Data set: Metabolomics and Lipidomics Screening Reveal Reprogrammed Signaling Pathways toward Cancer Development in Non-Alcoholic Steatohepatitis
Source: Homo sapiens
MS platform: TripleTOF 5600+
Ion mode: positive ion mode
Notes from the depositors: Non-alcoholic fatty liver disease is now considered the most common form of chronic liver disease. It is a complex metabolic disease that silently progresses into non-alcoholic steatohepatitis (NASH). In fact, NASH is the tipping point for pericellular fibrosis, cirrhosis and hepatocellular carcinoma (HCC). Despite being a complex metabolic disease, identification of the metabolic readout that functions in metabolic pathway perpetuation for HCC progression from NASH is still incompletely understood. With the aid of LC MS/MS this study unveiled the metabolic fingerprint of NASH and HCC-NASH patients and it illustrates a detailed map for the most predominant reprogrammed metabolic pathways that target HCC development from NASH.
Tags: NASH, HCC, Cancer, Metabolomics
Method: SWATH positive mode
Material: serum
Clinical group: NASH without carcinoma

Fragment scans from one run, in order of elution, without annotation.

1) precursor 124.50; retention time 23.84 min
51.0222:26 57.0309:7 58.0292:21 59.0481:14 60.0444:100 65.0387:37 66.0436:15 67.0424:23 69.0671:23 72.0443:8 72.0797:51 73.0643:39 77.0380:36 91.0476:17 93.0597:9 100.0744:14 104.0467:9 106.0667:14 107.0761:9 108.0809:48 109.0831:19 110.0676:38 114.0922:20 120.0763:66 121.0814:15 122.0614:40 122.0971:77

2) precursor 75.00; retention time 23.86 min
60.0434:100 61.0345:17 63.9950:4 69.0430:7

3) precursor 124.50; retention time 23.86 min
51.0231:10 59.0487:16 60.0456:27 61.0432:49 72.0430:23 72.0817:100 73.0686:18 77.0375:36 93.0565:53 100.0797:41 106.0632:78 109.0092:29 114.0929:59 115.0549:15 120.0840:45

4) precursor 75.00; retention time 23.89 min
53.0370:9 60.0424:100 61.0408:29 69.0436:5

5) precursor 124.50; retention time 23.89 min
60.0429:81 72.0810:32 73.0636:48 81.0577:8 89.0602:27 93.0562:18 94.0732:9 100.0849:29 108.0766:39 109.0087:50 114.0855:30 120.0772:10 122.0934:100

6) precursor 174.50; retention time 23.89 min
57.0694:5 91.0517:17 118.0570:26 150.0314:22 158.1015:12 158.1559:100 159.0682:23 159.1573:8 161.1034:31 172.0916:48

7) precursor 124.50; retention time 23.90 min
55.0520:15 59.0481:30 60.0437:100 72.0781:67 73.0648:25 107.0673:61 120.0446:43

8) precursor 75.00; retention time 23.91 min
54.0392:14 59.0568:8 60.0450:100 61.0389:17

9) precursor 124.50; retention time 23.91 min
53.0401:23 60.0430:17 61.0330:33 65.0381:48 73.0635:23 77.0384:38 79.0562:9 86.0554:10 100.0792:32 106.0629:88 108.0795:22 109.0653:100 114.0876:11 122.0979:36

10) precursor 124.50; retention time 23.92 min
58.0700:42 59.0491:14 60.0477:100 68.9801:15 93.0590:27 106.0686:76 108.0822:76 109.0115:77 114.0889:39 119.0572:30 122.0976:92

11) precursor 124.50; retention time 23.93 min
51.0251:6 59.0480:13 60.0427:27 65.0402:21 67.0497:28 70.0646:29 72.0813:100 77.0370:11 83.0878:32 106.0657:18 115.0518:9 121.0880:10 122.0955:29

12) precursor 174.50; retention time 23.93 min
57.0671:9 102.0909:4 103.0793:17 111.0787:4 135.1032:14 152.1408:15 156.0837:16 158.1521:100 162.1228:11 170.0968:22

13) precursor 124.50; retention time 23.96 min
55.0514:71 57.0342:97 60.0449:100 72.0796:81 73.0643:27 92.0516:92 100.0778:32 106.0600:66 107.0615:33 108.0854:66 109.0079:33 114.0876:34 120.0803:35 121.0882:35 122.0942:35

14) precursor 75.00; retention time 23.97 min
53.0369:8 56.0508:8 60.0425:100 69.0448:9 70.0647:9 72.0790:9

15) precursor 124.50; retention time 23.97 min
51.0232:15 55.0541:47 59.0472:99 72.0812:100 79.0499:38 91.0543:20 93.0602:82 100.0735:43 102.0897:43 106.0649:33 108.0472:44 108.0795:88 109.0118:78 122.0948:36

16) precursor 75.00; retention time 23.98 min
51.0232:4 60.0461:100 61.0429:31 69.0495:19

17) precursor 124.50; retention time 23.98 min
59.0464:68 60.0460:100 65.0428:72 72.0814:84 73.0643:17 83.0803:36 93.0487:19 100.0787:79 109.0108:21 122.0962:99

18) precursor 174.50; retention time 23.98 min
73.0692:4 89.0669:25 102.0944:21 107.0847:33 118.0784:11 130.0693:6 152.1437:20 156.0830:20 158.0954:13 158.1559:100 163.1298:20

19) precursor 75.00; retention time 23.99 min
60.0447:100 61.0397:43

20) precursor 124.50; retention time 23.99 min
53.0364:35 56.0498:9 58.0691:18 60.0432:61 68.9803:10 72.0779:31 73.0652:46 77.0382:16 79.0556:21 89.0616:23 91.0598:34 102.0954:60 107.0733:12 108.0834:100 114.0897:77 122.0981:73

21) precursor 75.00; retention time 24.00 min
53.0360:5 59.0609:19 60.0453:100 61.0479:22 72.0811:21

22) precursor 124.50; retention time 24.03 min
55.0539:12 60.0425:19 65.0403:20 72.0825:42 73.0648:28 77.0412:29 79.0422:58 95.0852:32 107.0715:34 108.0813:77 114.0872:53 122.0954:100

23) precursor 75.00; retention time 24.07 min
59.0600:5 60.0455:100 70.0682:6 72.0823:41

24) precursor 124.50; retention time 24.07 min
60.0452:12 72.0821:61 77.0351:14 92.0487:15 100.0762:32 108.0853:100 109.0166:50 109.0652:67 122.0980:53

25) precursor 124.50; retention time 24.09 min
59.0491:12 60.0441:58 65.0381:18 67.0411:62 72.0808:26 106.0644:47 108.0782:63 122.0706:33 122.0956:100

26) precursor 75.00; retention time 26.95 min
51.0221:5 60.0441:100 61.0440:5 63.9968:4 70.0658:3 72.0406:6

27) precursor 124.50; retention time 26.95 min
53.0410:47 58.0640:24 60.0473:49 72.0823:90 91.0461:61 92.0487:61 107.0758:66 108.0701:100 122.0959:94

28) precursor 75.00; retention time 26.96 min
51.0228:5 58.0314:8 58.0495:9 59.0484:9 59.0626:15 60.0452:100 61.0425:16 63.9989:4 69.0422:6 70.0674:10 72.0443:6

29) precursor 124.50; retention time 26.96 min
57.0683:16 58.0634:19 59.0498:22 60.0429:34 65.0393:20 67.0455:14 70.0673:15 72.0803:16 73.0640:20 77.0387:28 80.0505:44 81.0597:15 84.0441:13 91.0566:15 92.0499:12 93.0579:25 94.0683:26 100.0743:19 103.9557:12 106.0656:39 107.0723:20 108.0793:57 109.0124:27 109.0775:31 118.0865:22 120.0808:27 121.0901:39 122.0956:100

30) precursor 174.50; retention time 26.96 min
57.0693:8 73.0656:8 88.0222:10 93.0617:8 96.0812:8 102.0954:8 107.0742:9 117.0587:14 129.0707:8 135.1016:13 142.0710:9 146.0942:6 149.0217:11 150.0274:6 152.1470:18 156.0822:7 157.0893:9 158.0993:36 158.1541:100 159.1627:7 161.1037:10 162.1255:18 163.0419:10 163.1261:8 164.1392:10 170.0999:13 171.1022:7 172.1001:12

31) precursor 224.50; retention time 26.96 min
59.0480:4 65.0373:4 77.0406:7 91.0535:11 99.0447:5 105.0253:8 111.0429:9 137.0982:6 140.9998:10 145.1100:10 146.0744:15 149.0237:100 155.0743:14 158.0205:7 159.0653:17 159.1148:5 163.0536:11 165.0570:14 173.0834:15 173.9559:11 177.0541:11 178.0607:7 202.1662:20 205.1564:26 215.1217:41 217.1087:23 219.1774:43 220.1739:12

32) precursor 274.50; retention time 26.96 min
57.0703:3 114.0873:3 149.0238:100 150.0265:23 197.1279:4 205.0870:3 256.2979:22 258.1194:3

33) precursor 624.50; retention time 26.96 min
73.0497:4 221.0843:7 267.0069:39 355.0712:90 356.0802:27 357.0927:41 610.1494:35 610.1920:100 611.1865:65 612.1650:47 613.4537:12 617.4827:59 620.3601:24

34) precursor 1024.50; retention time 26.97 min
112.8897:12 295.0989:10 296.0715:33 316.7669:20 333.7249:63 698.4786:10 741.5128:10 804.5579:11 836.5056:11 846.3781:11 850.6274:44 852.4324:100 869.3876:45 873.3145:45 878.3004:11 967.4396:36 1001.2979:36 1007.5907:12 1007.6759:48 1012.6401:48 1014.6426:18 1014.8702:48 1015.6622:24 1017.3416:36 1017.7516:24 1018.8511:24 1019.6447:49 1020.5873:12

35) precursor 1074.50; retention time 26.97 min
566.6386:55 725.5457:62 868.3845:51 1036.2977:65 1050.4202:85 1053.1976:42 1053.2874:56 1055.8463:71 1056.3053:85 1057.2313:43 1059.4608:57 1060.0171:47 1061.2405:47 1062.7499:76 1063.4360:47 1064.1868:47 1064.6953:57 1066.2793:57 1066.4038:76 1067.1649:47 1068.3021:100 1068.6232:72 1068.8171:85 1069.3804:38 1071.2654:72 1071.4463:57 1072.3158:38 1072.4073:57

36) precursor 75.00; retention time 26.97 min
50.0150:4 51.0234:10 53.0009:13 53.0375:11 54.0038:3 55.0529:5 56.0488:2 57.0353:3 58.0286:7 58.0663:5 59.0484:100 60.0439:91 60.0802:3 61.0370:40 65.0387:8 67.0465:2 68.9961:2 69.0440:41 70.0646:28 72.0767:11 73.0629:6

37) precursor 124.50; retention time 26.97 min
55.0551:18 57.0702:19 58.0654:63 59.0499:52 60.0459:24 60.0816:19 65.0393:51 70.0660:23 72.0821:27 73.0649:24 77.0396:49 79.0553:22 80.0503:72 81.0594:26 91.0542:20 93.0579:39 94.0645:22 104.1071:33 106.0653:32 107.0642:40 108.0741:71 109.0128:34 109.0776:31 111.0914:22 118.0861:71 120.0810:19 121.0952:51 122.0933:100

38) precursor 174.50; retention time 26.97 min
70.0641:10 91.0531:14 93.0588:11 102.0911:14 105.0689:11 117.0580:11 120.0792:12 121.0803:14 130.0656:13 133.0676:19 134.0946:13 135.0448:11 135.0923:35 146.0896:14 149.0230:26 151.1222:12 157.0854:14 158.0987:10 158.1540:100 159.0971:12 159.1560:16 160.1060:15 161.1031:10 162.1215:42 163.1201:15 170.0960:18 171.0986:21 172.1015:12

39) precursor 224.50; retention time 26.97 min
93.0676:20 112.0486:20 115.0545:17 135.1134:16 144.0811:18 145.0657:16 145.0991:28 149.0211:100 158.0264:18 165.0529:18 172.1084:16 173.0855:15 177.0529:23 177.1274:21 189.1302:22 201.1361:15 202.1603:33 203.0556:23 204.1435:23 205.1572:98 207.1625:23 211.1274:16 214.1496:20 217.1062:30 218.1911:17 219.1098:15 219.1725:50 220.1809:50

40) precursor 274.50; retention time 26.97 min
57.0691:4 104.1051:4 119.0791:3 121.0248:4 149.0222:100 150.0254:10 201.0449:3 205.0862:8 206.0947:2 223.1116:3 253.1486:3 255.1823:4 256.1782:2 256.3003:23 257.1362:2 257.3022:6 258.1111:6 261.1310:2 263.2385:2 269.1005:2 270.2192:2 270.2782:15 271.1964:2 271.2870:3 272.1995:2

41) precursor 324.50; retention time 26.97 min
71.0855:9 133.0892:15 171.1475:9 174.9911:9 199.1695:14 264.2640:9 277.2136:9 283.1763:18 295.2022:9 300.1929:14 301.1402:100 302.1453:30 303.1496:11 304.2989:34 305.1637:10 307.2500:30 309.1572:11 309.2022:19 311.2025:8 312.3332:61 313.3272:13 313.3636:10 314.1909:8 314.3427:15 317.1214:13 319.1179:9 319.2198:11 321.1380:13

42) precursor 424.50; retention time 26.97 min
107.0465:15 121.1020:9 149.0219:17 149.0594:10 163.1102:13 164.0833:11 165.0895:100 166.0887:18 177.0910:13 191.1032:11 205.1221:18 233.1571:10 275.1975:9 341.0179:12 391.3527:13 401.3419:15 402.3547:13 405.3680:50 406.3762:18 407.3470:14 409.3633:15 411.3725:13 413.2630:26 415.3578:10 416.3684:10 419.3537:17 421.3347:12 422.3303:15

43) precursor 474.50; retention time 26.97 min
107.0479:34 147.0644:37 149.0591:100 167.0695:58 221.0820:38 295.1027:32 316.7594:33 341.0161:83 342.0154:39 343.0126:40 419.3499:97 429.0854:44 433.3604:39 435.3910:35 445.1136:75 446.1216:37 451.3561:41 454.3944:38 457.3999:32 462.4273:36 463.3719:37 465.3677:42 466.5351:46 467.0963:34 467.3825:46 469.3212:73 469.4047:43 471.3577:49

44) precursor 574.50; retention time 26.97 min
279.2330:7 405.3703:21 515.4485:7 523.4465:7 541.4597:13 543.4800:11 545.4865:9 550.6268:100 551.4724:7 551.6312:53 552.6328:10 553.4567:27 554.4601:14 555.4450:8 557.4546:23 558.4488:13 559.3820:7 559.4703:36 560.4716:20 561.4008:11 561.4839:28 562.4759:12 563.4358:22 565.4297:8 569.4334:55 570.4417:33 571.4344:27 572.4654:40

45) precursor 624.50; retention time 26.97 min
221.0854:17 341.3065:15 355.0712:52 356.0713:21 357.0700:14 600.4670:14 601.4756:41 602.4819:18 603.4000:15 603.4880:22 605.4335:27 607.4387:19 609.4501:53 610.1851:72 610.4517:21 611.1850:47 612.1808:34 613.1813:18 613.4277:37 614.4319:15 615.4558:76 616.4575:38 617.4716:100 618.4764:40 619.3549:18 619.4910:50 620.4907:21 621.4449:21

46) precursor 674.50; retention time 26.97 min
341.0139:20 355.0680:21 429.0851:43 430.0868:24 495.2626:19 551.3304:26 607.3891:27 650.4761:15 651.4481:21 651.5319:19 652.5085:18 653.4390:72 654.4399:34 655.4253:40 656.4407:14 657.3154:14 657.4459:23 659.4769:25 661.4128:48 662.3839:15 662.4747:17 663.3475:17 663.4570:100 664.4500:51 665.4387:29 667.4476:12 670.4759:23 671.4529:19

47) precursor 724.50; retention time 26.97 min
184.0720:68 185.0753:8 542.4868:5 666.4778:9 667.4800:3 682.4450:5 683.4738:2 683.5967:2 701.4059:5 703.5714:100 704.5747:56 705.4765:3 705.5759:23 706.5829:9 707.4960:3 708.5394:2 712.5845:5 713.5304:2 717.5516:6 718.5910:3 719.5246:5 721.4813:2 721.5494:6 722.5403:3

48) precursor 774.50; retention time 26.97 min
184.0726:100 185.0764:10 509.4507:6 725.5575:7 751.6063:33 752.6018:15 753.5839:7 754.6143:7 755.5585:18 756.5532:30 757.5610:20 758.2342:10 758.5562:29 759.5865:21 760.5833:98 761.5836:54 762.5763:20 763.5331:8 764.5144:7 765.5450:11 766.5702:7 767.5361:15 768.5518:17 769.5783:18 770.5679:12 771.5410:9 772.5707:13

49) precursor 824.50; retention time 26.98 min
184.0735:38 321.9568:7 547.4711:5 785.4568:5 800.5673:5 801.6406:21 802.5506:8 802.6320:9 803.6110:12 804.5520:39 805.5535:25 806.5721:100 807.5736:53 808.5894:31 809.5712:15 810.5985:32 811.6018:17 811.6700:13 812.6312:15 813.6242:7 814.6422:5 816.5845:6 817.5865:6 818.6703:6 818.7421:4 820.5275:39 821.5314:22 822.5269:13

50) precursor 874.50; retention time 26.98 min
341.3080:10 599.5038:12 601.5203:21 603.5402:16 625.5268:10 627.5372:100 628.5451:54 629.5416:15 725.5566:21 726.5697:10 741.5206:15 854.5963:11 856.6208:11 857.5016:23 858.5115:14 859.5353:24 860.5272:13 861.4930:11 861.5759:12 862.5504:21 863.5796:18 864.6060:14 865.6506:16 867.5052:16 868.4822:10 870.6206:15 871.5422:17 872.5352:15

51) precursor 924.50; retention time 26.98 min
283.0131:11 298.9901:10 341.2993:5 625.5216:4 627.5306:78 628.5312:39 629.5299:12 649.5092:8 651.5246:5 725.5434:5 741.5220:4 887.5565:15 888.5601:9 901.5085:14 902.5201:7 903.5052:4 904.5804:11 905.4908:8 906.4903:8 907.5242:8 909.5410:100 910.5403:53 911.5393:25 912.5334:11 920.4442:12 921.4621:12 922.4723:8 924.4921:9
